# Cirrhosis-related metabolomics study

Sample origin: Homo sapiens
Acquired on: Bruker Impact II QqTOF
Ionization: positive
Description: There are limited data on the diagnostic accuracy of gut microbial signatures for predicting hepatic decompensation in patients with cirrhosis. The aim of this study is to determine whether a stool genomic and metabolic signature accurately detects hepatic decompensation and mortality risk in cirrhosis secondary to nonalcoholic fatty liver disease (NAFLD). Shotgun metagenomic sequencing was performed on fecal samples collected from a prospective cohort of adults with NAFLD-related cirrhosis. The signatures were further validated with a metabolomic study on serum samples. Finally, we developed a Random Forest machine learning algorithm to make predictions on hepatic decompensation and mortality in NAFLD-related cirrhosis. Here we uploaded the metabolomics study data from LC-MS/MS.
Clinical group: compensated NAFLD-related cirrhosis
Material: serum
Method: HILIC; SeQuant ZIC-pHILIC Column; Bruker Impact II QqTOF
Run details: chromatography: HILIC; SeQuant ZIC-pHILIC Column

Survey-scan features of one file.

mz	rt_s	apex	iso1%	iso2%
733.831	852	3.5e2	-	-
264.218	852	7.4e2	-	-
102.128	852	4.3e2	-	-
247.210	854	5.3e2	-	-
311.200	855	5.4e2	-	-
217.037	857	4.1e2	-	-
81.031	860	6.3e2	-	-
102.128	860	4.8e2	-	-
224.112	861	8.2e2	-	-
200.039	863	6.1e2	-	-
315.232	863	4.7e2	-	-
204.151	866	1.1e3	-	-
108.055	866	4.8e2	-	-
733.338	868	4.2e2	-	-
159.048	868	5.1e2	-	-
158.994	869	4.7e2	-	-
264.216	874	5.0e2	-	-
157.079	876	7.1e2	-	-
311.201	878	5.4e2	-	-
190.161	879	7.2e2	-	-
73.065	880	4.1e2	-	-
733.333	880	4.8e2	-	-
81.031	882	5.9e2	-	-
130.085	882	7.5e2	-	-
175.142	883	2.2e3	-	-
204.151	885	5.4e2	-	-
175.025	886	5.9e2	-	-
205.153	886	5.1e2	-	-
247.209	886	4.7e2	-	-
388.230	891	7.2e2	-	-
733.335	891	6.0e2	-	-
315.232	892	6.8e2	-	-
81.031	892	6.7e2	-	-
228.194	894	4.2e2	-	-
733.331	898	4.1e2	-	-
311.201	899	9.1e2	-	-
73.064	899	4.6e2	-	-
143.052	901	4.8e2	-	-
228.195	903	5.1e2	-	-
175.141	907	4.7e2	-	-
170.090	907	8.4e2	-	-
121.071	907	3.7e2	-	-
98.975	908	1.8e3	-	-
311.201	910	7.4e2	-	-
175.026	910	5.8e2	-	-
158.995	910	5.6e2	-	-
155.972	911	5.2e2	-	-
733.333	911	5.0e2	-	-
119.088	914	5.2e2	-	-
125.070	914	5.3e2	-	-
264.216	917	6.5e2	-	-
147.111	919	5.2e2	-	-
177.005	922	6.4e2	-	-
170.090	922	6.4e2	-	-
130.085	924	1.2e3	-	-
143.052	925	5.9e2	-	-
111.055	925	5.4e2	-	-
116.070	925	4.3e2	-	-
191.137	926	1.1e3	-	-
119.088	926	4.5e2	-	-
315.230	929	7.1e2	-	-
116.984	929	6.0e2	-	-
733.326	929	5.7e2	-	-
116.070	929	3.7e2	-	-
158.994	930	6.3e2	-	-
81.031	933	4.2e2	-	-
315.232	934	6.8e2	-	-
158.994	935	3.4e2	-	-
111.056	935	5.3e2	-	-
311.201	937	9.8e2	-	-
189.133	938	6.7e2	-	-
116.070	938	7.0e2	-	-
177.005	939	4.8e2	-	-
217.036	939	4.2e2	-	-
122.080	940	6.5e2	-	-
264.217	942	6.8e2	-	-
116.986	942	3.9e2	-	-
130.085	943	6.1e2	-	-
331.148	945	1.3e3	-	-
310.170	945	1.0e3	-	-
264.217	947	4.7e2	-	-
81.031	950	6.1e2	-	-
311.201	950	6.0e2	-	-
157.015	950	1.3e3	-	-
175.026	950	6.3e2	-	-
177.005	950	5.9e2	-	-
131.116	955	4.5e2	-	-
175.025	959	5.5e2	-	-
158.994	961	5.2e2	-	-
189.133	962	1.0e3	-	-
110.071	962	6.7e2	-	-
102.055	966	7.0e2	-	-
101.107	969	1.1e3	-	-
315.200	969	9.7e2	-	-
161.127	969	4.7e2	-	-
477.268	969	8.9e2	-	-
358.201	974	7.9e2	-	-
102.091	975	5.6e2	-	-
85.084	975	5.0e2	-	-
119.089	976	5.6e2	-	-
212.094	977	6.5e2	-	-
170.090	978	6.4e2	-	-
337.175	980	1.1e3	-	-
191.075	983	5.5e2	-	-
337.173	984	1.4e3	-	-
550.903	984	5.9e2	-	-
311.201	984	4.8e2	-	-
315.233	985	4.9e2	-	-
175.025	989	8.2e2	-	-
217.037	989	4.5e2	-	-
279.204	990	1.1e3	-	-
73.064	994	3.7e2	-	-
266.188	996	9.7e2	-	-
550.909	997	5.5e2	-	-
155.972	999	9.3e2	-	-
116.089	1001	7.8e2	-	-
217.037	1001	4.1e2	-	-
315.235	1005	5.5e2	-	-
274.187	1010	1.1e3	-	-
158.994	1010	7.0e2	-	-
277.013	1010	6.1e2	-	-
309.166	1010	5.0e2	-	-
311.202	1011	5.6e2	-	-
264.216	1011	5.0e2	-	-
125.070	1017	3.5e2	-	-
371.213	1020	1.1e3	-	-
292.198	1021	1.7e3	-	-
82.026	1021	1.0e3	-	-
130.096	1023	1.5e3	-	-
240.967	1026	1.9e3	-	-
739.998	1029	2.0e3	-	-
896.990	1029	1.8e3	-	-
179.088	1029	1.2e3	-	-
657.996	1029	9.8e2	-	-
383.090	1032	2.4e3	-	-
623.998	1032	1.6e3	-	-
547.095	1032	1.3e3	-	-
465.094	1032	1.2e3	-	-
665.505	1032	1.1e3	-	-
986.004	1032	9.3e2	-	-
82.034	1032	8.7e2	-	-
629.100	1035	1.4e3	-	-
135.001	1035	3.8e2	-	-
796.012	1038	2.1e3	-	-
788.506	1038	1.6e3	-	-
870.501	1038	1.3e3	-	-
632.012	1038	7.9e2	-	-
970.691	1038	6.8e2	-	-
916.014	1038	6.8e2	-	-
256.986	1038	6.5e2	-	-
952.008	1041	2.1e3	-	-
829.508	1041	1.7e3	-	-
706.505	1041	1.2e3	-	-
970.353	1041	9.1e2	-	-
228.981	1041	6.5e2	-	-
803.522	1044	1.7e3	-	-
623.999	1044	1.6e3	-	-
993.510	1044	1.0e3	148	-
590.504	1044	9.4e2	-	-
163.032	1044	8.7e2	-	-
796.518	1044	8.0e2	-	-
128.952	1044	5.8e2	-	-
679.209	1044	5.5e2	-	-
839.011	1044	4.9e2	-	-
268.976	1047	2.5e3	-	-
837.013	1047	2.2e3	-	-
878.012	1047	2.2e3	-	-
186.977	1047	2.0e3	-	-
205.004	1047	1.7e3	-	-
893.017	1047	1.7e3	-	-
584.997	1047	1.3e3	-	-
893.347	1047	1.3e3	-	-
870.689	1047	1.3e3	-	-
1002.694	1047	1.2e3	-	-
943.013	1047	9.8e2	-	-
549.005	1047	9.6e2	-	-
915.680	1047	8.9e2	-	-
447.021	1047	8.6e2	-	-
680.519	1047	8.5e2	-	-
789.013	1047	7.9e2	-	-
919.520	1047	6.9e2	-	-
678.931	1047	6.8e2	-	-
816.352	1047	6.3e2	-	-
269.206	1047	6.2e2	-	-
474.009	1047	5.7e2	-	-
888.674	1047	5.3e2	-	-
897.689	1050	2.0e3	86	-
925.359	1050	1.8e3	-	-
947.686	1050	1.7e3	37	-
838.350	1050	1.6e3	-	-
815.686	1050	1.2e3	-	-
975.352	1050	1.1e3	92	-
893.354	1050	1.1e3	-	-
529.022	1050	8.7e2	-	-
921.021	1050	8.4e2	-	-
878.509	1050	8.2e2	-	-
104.951	1050	7.8e2	-	-
433.161	1050	7.1e2	-	-
515.308	1050	5.4e2	-	-
761.224	1050	5.4e2	-	-
979.693	1053	1.7e3	91	-
920.351	1053	1.5e3	-	-
843.354	1053	1.5e3	-	-
865.682	1053	1.4e3	99	-
948.023	1053	1.2e3	93	-
269.122	1053	1.2e3	-	-
952.512	1053	1.1e3	114	-
165.011	1053	1.0e3	-	-
1003.017	1053	9.4e2	-	-
811.013	1053	8.6e2	75	-
888.342	1053	7.7e2	-	-
998.012	1053	5.6e2	-	-
861.344	1053	5.4e2	-	-
119.007	1053	4.8e2	-	-
186.973	1056	2.2e3	-	-
952.358	1056	2.2e3	102	-
870.356	1056	2.1e3	-	-
556.010	1056	2.1e3	36	-
975.020	1056	1.6e3	-	-
1002.360	1056	1.4e3	-	-
970.680	1056	9.1e2	-	-
283.015	1056	9.0e2	-	-
943.351	1056	8.4e2	-	-
893.689	1056	7.9e2	-	-
432.910	1056	5.0e2	-	-
919.016	1059	1.7e3	-	-
920.684	1059	1.3e3	-	-
994.008	1059	1.2e3	50	-
952.689	1059	1.2e3	-	-
816.016	1059	9.8e2	-	-
596.936	1059	9.1e2	-	-
838.679	1059	8.7e2	-	-
997.688	1059	7.3e2	-	-
515.177	1059	7.0e2	-	-
597.191	1059	6.3e2	-	-
173.981	1059	5.8e2	-	-
146.017	1059	5.5e2	-	-
788.683	1059	5.4e2	-	-
508.988	1059	5.0e2	-	-
861.007	1062	6.9e2	-	-
624.501	1065	6.0e2	-	-
960.520	1065	4.9e2	-	-
104.980	1068	2.1e3	-	-
911.508	1068	1.5e3	-	-
502.996	1068	1.2e3	-	-
590.997	1071	1.0e3	-	-
739.992	1071	7.4e2	-	-
837.503	1071	7.3e2	-	-
698.995	1071	7.2e2	-	-
728.005	1077	2.4e3	-	-
769.003	1077	2.3e3	-	-
810.003	1077	2.1e3	-	-
687.003	1077	2.0e3	-	-
646.003	1077	1.7e3	-	-
851.006	1077	1.1e3	-	-
978.995	1077	9.6e2	-	-
926.983	1080	1.7e3	-	-
769.985	1080	1.5e3	-	-
687.982	1080	1.3e3	-	-
735.990	1080	1.1e3	-	-
646.981	1080	8.3e2	-	-
940.996	1083	2.0e3	38	-
763.973	1083	1.1e3	-	-
736.981	1083	1.0e3	-	-
874.962	1086	2.2e3	-	-
188.952	1086	1.8e3	-	-
654.967	1086	1.0e3	-	-
420.948	1086	9.4e2	-	-
942.949	1086	9.3e2	-	-
818.971	1086	9.1e2	-	-
748.958	1089	1.5e3	-	-
666.960	1089	1.4e3	-	-
106.951	1089	1.3e3	-	-
764.932	1089	1.2e3	-	-
830.956	1089	1.1e3	-	-
729.961	1089	8.8e2	-	-
928.942	1089	8.3e2	-	-
861.950	1089	7.5e2	-	-
360.958	1089	5.4e2	-	-
712.922	1092	2.0e3	40	-
808.937	1092	1.7e3	-	-
502.953	1092	1.7e3	-	-
352.960	1092	1.5e3	-	-
584.956	1092	1.4e3	-	-
550.912	1092	1.3e3	-	-
876.923	1092	1.1e3	-	-
846.938	1092	9.8e2	-	-
958.933	1092	6.7e2	-	-
906.911	1092	4.9e2	-	-
518.924	1095	1.8e3	-	-
600.928	1095	1.6e3	-	-
368.934	1095	1.5e3	-	-
682.929	1095	1.4e3	-	-
824.909	1095	8.4e2	-	-
288.929	1095	6.5e2	-	-
534.898	1097	1.8e3	-	-
578.908	1097	1.8e3	-	-
660.908	1097	1.6e3	-	-
616.904	1097	1.5e3	-	-
742.909	1097	1.3e3	-	-
728.899	1097	1.2e3	-	-
436.921	1097	1.2e3	-	-
698.905	1097	1.1e3	-	-
810.902	1097	7.8e2	-	-
498.898	1097	7.0e2	-	-
468.912	1097	7.0e2	-	-
578.902	1100	1.9e3	-	-
496.902	1100	1.8e3	-	-
646.892	1100	1.6e3	-	-
714.882	1100	1.1e3	-	-
452.936	1100	1.0e3	-	-
236.915	1100	9.3e2	-	-
536.895	1100	7.4e2	-	-
158.994	1100	3.7e2	-	-
564.890	1103	2.0e3	-	-
204.926	1103	1.8e3	-	-
482.884	1103	1.3e3	-	-
452.896	1103	1.1e3	-	-
632.877	1103	1.1e3	-	-
400.923	1103	1.0e3	-	-
468.905	1103	7.9e2	-	-
550.870	1106	1.0e3	-	-
272.915	1106	9.0e2	-	-
662.866	1106	7.4e2	-	-
580.863	1106	6.9e2	-	-
566.847	1106	6.8e2	-	-
140.935	1106	6.1e2	-	-
386.907	1106	5.4e2	-	-
512.877	1106	5.2e2	-	-
140.066	1106	4.1e2	-	-
302.905	1109	2.2e3	-	-
400.881	1109	9.1e2	-	-
414.898	1109	1.1e3	-	-
332.895	1109	9.8e2	-	-
370.894	1109	4.3e2	-	-
384.908	1110	1.5e3	-	-
318.879	1110	9.5e2	-	-
468.867	1111	6.3e2	-	-
175.026	1111	4.2e2	-	-
536.852	1112	6.4e2	-	-
157.015	1112	5.7e2	-	-
220.900	1112	1.2e3	-	-
520.882	1112	4.8e2	-	-
112.895	1113	3.5e2	-	-
400.923	1114	4.3e2	-	-
124.922	1114	1.3e3	-	-
288.889	1114	9.1e2	-	-
156.040	1116	2.3e3	-	-
82.026	1121	5.3e2	-	-
155.972	1125	1.0e3	-	-
311.201	1126	3.9e2	-	-
158.994	1128	4.6e2	-	-
315.232	1130	6.2e2	-	-
116.985	1133	5.1e2	-	-
329.212	1134	4.2e2	-	-
202.968	1134	4.2e2	-	-
217.038	1135	5.9e2	-	-
73.065	1136	4.6e2	-	-
315.233	1138	7.1e2	-	-
158.994	1138	6.1e2	-	-
90.976	1138	6.3e2	-	-
311.201	1142	7.2e2	-	-
173.982	1144	5.6e2	-	-
82.026	1145	1.2e3	-	-
175.025	1149	7.1e2	-	-
186.993	1151	5.1e2	-	-
158.994	1152	6.1e2	-	-
177.006	1154	4.5e2	-	-
217.037	1156	4.2e2	-	-
277.013	1157	5.0e2	-	-
175.026	1158	5.5e2	-	-
246.205	1159	1.0e3	-	-
73.065	1159	4.1e2	-	-
315.233	1160	7.2e2	-	-
173.982	1161	5.4e2	-	-
175.025	1162	6.4e2	-	-
158.995	1165	6.0e2	-	-
329.212	1165	4.0e2	-	-
311.199	1165	8.0e2	-	-
173.983	1166	5.8e2	-	-
311.202	1169	6.8e2	-	-
140.066	1170	1.1e3	-	-
277.015	1172	5.5e2	-	-
177.004	1172	5.3e2	-	-
158.994	1174	8.4e2	-	-
217.037	1175	7.9e2	-	-
311.199	1176	5.4e2	-	-
246.206	1176	8.7e2	-	-
315.233	1176	7.5e2	-	-
173.982	1176	4.8e2	-	-
177.004	1177	4.9e2	-	-
125.070	1178	5.9e2	-	-
277.013	1179	4.8e2	-	-
73.064	1180	5.5e2	-	-
186.993	1181	5.6e2	-	-
277.015	1182	3.8e2	-	-
173.984	1183	4.5e2	-	-
311.202	1185	8.3e2	-	-
158.994	1185	6.6e2	-	-
116.986	1189	6.8e2	-	-
